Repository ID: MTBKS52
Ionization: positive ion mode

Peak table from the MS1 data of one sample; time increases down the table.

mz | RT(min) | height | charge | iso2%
770.213 | 4.87 | 2.7e1 | - | -
201.011 | 4.87 | 1.8e1 | - | -
412.580 | 4.87 | 1.2e1 | - | -
793.211 | 4.88 | 4.1e1 | - | -
413.072 | 4.88 | 2.4e1 | - | -
870.151 | 4.88 | 1.0e1 | - | -
1543.410 | 4.88 | 9.1e0 | - | -
825.624 | 4.88 | 5.1e0 | - | -
126.959 | 4.90 | 4.1e0 | - | -
347.086 | 4.90 | 4.2e1 | - | -
102.096 | 4.90 | 2.5e1 | - | -
348.095 | 4.90 | 8.1e0 | - | -
110.021 | 4.91 | 1.4e1 | - | -
186.964 | 4.92 | 2.8e1 | - | -
112.968 | 4.92 | 1.2e1 | - | -
149.962 | 4.93 | 4.3e0 | - | -
207.074 | 4.94 | 3.3e1 | - | -
112.022 | 4.94 | 1.5e1 | - | -
142.970 | 4.94 | 1.4e1 | - | -
182.990 | 4.95 | 2.5e1 | - | -
185.993 | 4.96 | 1.7e1 | - | -
115.973 | 4.98 | 1.1e1 | - | -
110.027 | 4.99 | 1.5e1 | - | -
158.003 | 4.99 | 1.2e1 | - | -
594.299 | 5.00 | 1.9e1 | - | -
139.974 | 5.01 | 1.1e1 | - | -
102.015 | 5.01 | 6.1e0 | - | -
156.011 | 5.01 | 6.1e0 | - | -
182.994 | 5.01 | 2.3e1 | - | -
510.248 | 5.03 | 1.5e1 | - | -
171.997 | 5.04 | 7.1e0 | - | -
138.993 | 5.04 | 4.1e0 | - | -
143.971 | 5.05 | 8.1e0 | - | -
172.004 | 5.05 | 7.1e0 | - | -
273.175 | 5.06 | 9.1e0 | - | -
112.020 | 5.07 | 2.1e1 | - | -
110.022 | 5.07 | 1.8e1 | - | -
186.966 | 5.07 | 2.8e1 | - | -
142.970 | 5.07 | 1.3e1 | - | -
100.515 | 5.07 | 1.1e1 | - | -
141.000 | 5.07 | 5.1e0 | - | -
149.033 | 5.07 | 5.1e0 | - | -
101.515 | 5.08 | 5.1e0 | - | -
347.083 | 5.09 | 3.1e1 | - | -
611.179 | 5.09 | 5.1e0 | - | -
201.017 | 5.11 | 2.2e1 | - | -
185.992 | 5.11 | 1.7e1 | - | -
351.080 | 5.11 | 1.3e1 | - | -
130.013 | 5.12 | 5.1e0 | - | -
594.287 | 5.12 | 2.8e1 | 1 | -
787.218 | 5.13 | 2.6e1 | - | -
595.176 | 5.13 | 2.4e1 | - | -
789.223 | 5.13 | 7.1e0 | - | -
153.016 | 5.13 | 5.5e0 | - | -
171.155 | 5.13 | 4.1e0 | - | -
803.264 | 5.15 | 1.2e1 | - | -
185.987 | 5.17 | 1.5e1 | - | -
114.973 | 5.18 | 1.1e1 | - | -
201.013 | 5.18 | 2.1e1 | - | -
503.197 | 5.19 | 2.7e1 | - | -
115.971 | 5.20 | 1.7e1 | - | -
158.008 | 5.20 | 1.3e1 | - | -
509.126 | 5.20 | 5.7e0 | - | -
111.985 | 5.22 | 1.7e1 | - | -
123.045 | 5.22 | 1.1e1 | - | -
142.966 | 5.23 | 9.1e0 | - | -
102.096 | 5.23 | 2.7e1 | - | -
159.971 | 5.23 | 8.5e0 | - | -
105.040 | 5.24 | 1.5e1 | - | -
137.993 | 5.24 | 8.1e0 | - | -
171.996 | 5.25 | 1.2e1 | - | -
184.988 | 5.25 | 8.1e0 | - | -
208.961 | 5.26 | 4.1e0 | - | -
185.993 | 5.27 | 1.4e1 | - | -
158.011 | 5.27 | 9.5e0 | - | -
112.020 | 5.28 | 2.3e1 | - | -
829.187 | 5.29 | 2.2e1 | - | -
508.120 | 5.29 | 1.2e1 | - | -
354.096 | 5.29 | 2.8e1 | - | -
495.394 | 5.29 | 1.4e1 | - | -
771.246 | 5.29 | 1.2e1 | - | -
713.279 | 5.29 | 1.1e1 | - | -
522.257 | 5.30 | 2.8e1 | - | -
757.201 | 5.30 | 2.1e1 | - | -
830.172 | 5.30 | 8.1e0 | - | -
186.964 | 5.32 | 2.3e1 | - | -
631.089 | 5.33 | 6.1e0 | - | -
201.013 | 5.35 | 2.6e1 | - | -
137.101 | 5.35 | 1.6e1 | - | -
143.971 | 5.35 | 7.1e0 | - | -
835.291 | 5.38 | 1.2e1 | - | -
241.894 | 5.38 | 7.5e0 | - | -
837.296 | 5.39 | 5.3e0 | - | -
155.004 | 5.40 | 2.9e1 | - | -
145.939 | 5.40 | 8.5e0 | - | -
139.999 | 5.40 | 7.5e0 | - | -
130.975 | 5.42 | 3.3e1 | - | -
155.008 | 5.43 | 3.5e1 | - | -
107.075 | 5.43 | 6.6e0 | - | -
117.943 | 5.44 | 7.1e0 | - | -
763.164 | 5.44 | 4.1e0 | - | -
186.960 | 5.45 | 2.3e1 | - | -
102.093 | 5.47 | 1.8e1 | - | -
744.231 | 5.48 | 1.7e1 | - | -
111.528 | 5.48 | 7.1e0 | - | -
845.251 | 5.49 | 6.1e0 | - | -
495.145 | 5.50 | 1.5e1 | - | -
155.009 | 5.51 | 2.8e1 | - | -
745.220 | 5.52 | 2.8e1 | - | -
829.206 | 5.52 | 8.1e0 | - | -
185.988 | 5.53 | 1.7e1 | - | -
177.063 | 5.53 | 1.0e1 | - | -
159.973 | 5.53 | 1.0e1 | - | -
285.179 | 5.53 | 1.0e1 | - | -
103.098 | 5.53 | 4.1e0 | - | -
671.208 | 5.54 | 1.4e1 | - | -
143.964 | 5.55 | 1.1e1 | - | -
757.178 | 5.56 | 4.1e0 | - | -
113.019 | 5.56 | 5.5e0 | - | -
595.279 | 5.57 | 6.1e0 | - | -
117.959 | 5.58 | 7.1e0 | - | -
149.956 | 5.59 | 5.1e0 | - | -
111.991 | 5.61 | 2.1e1 | - | -
140.962 | 5.61 | 5.1e0 | - | -
111.523 | 5.62 | 6.4e0 | - | -
719.222 | 5.63 | 3.5e1 | - | -
142.980 | 5.63 | 9.6e0 | - | -
128.959 | 5.64 | 4.2e1 | - | -
115.972 | 5.64 | 1.3e1 | - | -
117.940 | 5.64 | 6.1e0 | - | -
137.989 | 5.64 | 4.1e0 | - | -
100.020 | 5.65 | 6.1e0 | - | -
126.974 | 5.66 | 6.5e0 | - | -
158.008 | 5.67 | 1.2e1 | - | -
769.279 | 5.67 | 8.8e0 | - | -
147.980 | 5.67 | 5.1e0 | - | -
595.217 | 5.68 | 4.1e0 | - | -
128.042 | 5.69 | 4.1e0 | - | -
155.010 | 5.70 | 3.2e1 | - | -
111.526 | 5.70 | 7.1e0 | - | -
139.035 | 5.71 | 4.1e0 | - | -
130.971 | 5.72 | 3.5e1 | - | -
102.133 | 5.72 | 3.0e0 | - | -
201.021 | 5.72 | 2.0e1 | - | -
114.973 | 5.72 | 9.8e0 | - | -
107.082 | 5.72 | 6.1e0 | - | -
153.009 | 5.72 | 4.1e0 | - | -
771.240 | 5.73 | 2.8e1 | - | -
185.990 | 5.73 | 1.9e1 | - | -
156.011 | 5.73 | 5.4e0 | - | -
207.171 | 5.73 | 5.1e0 | - | -
771.228 | 5.74 | 2.8e1 | - | -
110.022 | 5.75 | 1.8e1 | - | -
158.014 | 5.75 | 1.6e1 | - | -
213.156 | 5.76 | 1.9e1 | - | -
149.962 | 5.76 | 9.6e0 | - | -
131.937 | 5.76 | 4.1e0 | - | -
114.977 | 5.77 | 9.1e0 | - | -
169.986 | 5.78 | 1.3e1 | - | -
580.154 | 5.79 | 3.8e1 | - | -
115.972 | 5.79 | 1.4e1 | - | -
145.975 | 5.79 | 5.1e0 | - | -
186.967 | 5.80 | 2.8e1 | - | -
142.968 | 5.80 | 1.0e1 | - | -
201.016 | 5.82 | 2.5e1 | - | -
202.963 | 5.82 | 3.0e0 | - | -
155.010 | 5.83 | 3.5e1 | - | -
112.021 | 5.83 | 2.5e1 | - | -
102.135 | 5.83 | 4.1e0 | - | -
115.967 | 5.84 | 1.8e1 | - | -
102.095 | 5.86 | 2.1e1 | - | -
776.245 | 5.88 | 2.4e1 | - | -
111.988 | 5.89 | 2.4e1 | - | -
158.006 | 5.89 | 1.1e1 | - | -
1548.630 | 5.89 | 9.1e0 | - | -
233.997 | 5.90 | 1.3e1 | - | -
121.037 | 5.90 | 9.7e0 | - | -
114.975 | 5.90 | 9.1e0 | - | -
139.043 | 5.91 | 2.0e1 | - | -
358.151 | 5.92 | 3.4e1 | - | -
186.966 | 5.92 | 3.0e1 | - | -
100.513 | 5.92 | 1.4e1 | - | -
172.007 | 5.94 | 1.2e1 | - | -
201.019 | 5.95 | 2.5e1 | - | -
746.229 | 5.97 | 1.1e1 | - | -
138.987 | 5.97 | 4.1e0 | - | -
128.958 | 5.98 | 4.4e1 | - | -
211.134 | 5.99 | 1.9e1 | - | -
182.991 | 6.00 | 2.5e1 | - | -
139.971 | 6.00 | 9.6e0 | - | -
242.894 | 6.00 | 4.1e0 | - | -
186.959 | 6.00 | 3.0e1 | - | -
102.098 | 6.00 | 2.5e1 | - | -
158.011 | 6.01 | 1.2e1 | - | -
223.988 | 6.01 | 6.1e0 | - | -
140.972 | 6.01 | 4.1e0 | - | -
159.970 | 6.02 | 5.1e0 | - | -
282.068 | 6.02 | 5.1e0 | - | -
115.972 | 6.03 | 1.2e1 | - | -
107.071 | 6.03 | 7.1e0 | - | -
